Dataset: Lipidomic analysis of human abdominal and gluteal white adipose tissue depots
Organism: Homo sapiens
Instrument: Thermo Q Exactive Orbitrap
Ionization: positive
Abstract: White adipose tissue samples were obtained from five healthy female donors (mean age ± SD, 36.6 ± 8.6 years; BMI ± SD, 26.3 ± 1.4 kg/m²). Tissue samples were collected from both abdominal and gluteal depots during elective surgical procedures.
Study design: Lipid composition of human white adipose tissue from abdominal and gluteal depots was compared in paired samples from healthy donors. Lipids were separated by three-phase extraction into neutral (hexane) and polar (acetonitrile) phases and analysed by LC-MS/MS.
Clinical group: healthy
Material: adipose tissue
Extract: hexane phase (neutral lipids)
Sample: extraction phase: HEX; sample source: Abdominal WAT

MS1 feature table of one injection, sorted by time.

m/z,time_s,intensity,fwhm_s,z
507.3678,329,7.6e4,85,-
337.2360,329,6.9e4,34,-
571.9320,332,1.4e6,72,-
279.1596,332,1.3e6,59,1
483.3779,332,1.0e6,61,2
422.3272,332,1.0e6,40,1
803.5443,332,9.0e5,11,1
454.2937,332,5.3e5,34,1
450.3587,332,3.4e5,56,1
948.7211,332,3.2e5,61,1
540.4271,332,2.8e5,11,-
306.8523,332,1.9e5,509,-
473.3252,332,1.6e5,19,-
1124.8266,332,1.5e5,62,1
481.2555,332,1.3e5,27,-
524.4532,332,1.2e5,102,-
480.3695,332,1.2e5,59,-
840.6575,332,1.1e5,21,-
500.3958,332,1.1e5,389,-
845.6137,332,9.8e4,16,-
627.5408,332,8.7e4,301,-
308.2801,332,7.7e4,312,-
270.3160,332,7.6e4,26,-
862.6751,332,7.5e4,45,-
753.6443,332,6.8e4,19,-
550.4205,335,4.8e5,59,-
261.1490,335,1.6e5,34,-
458.4211,335,1.5e5,16,-
1037.7776,335,1.5e5,62,-
480.4271,335,1.4e5,83,-
893.8006,335,8.9e4,45,-
282.2797,335,7.9e4,24,-
645.9688,335,7.6e4,21,-
904.6947,337,4.4e5,61,1
283.2272,337,8.4e4,333,-
431.8592,337,6.3e4,29,-
860.6683,340,5.2e5,61,1
461.8661,340,3.0e5,59,-
554.4797,340,2.3e5,13,-
305.9127,340,1.7e5,424,-
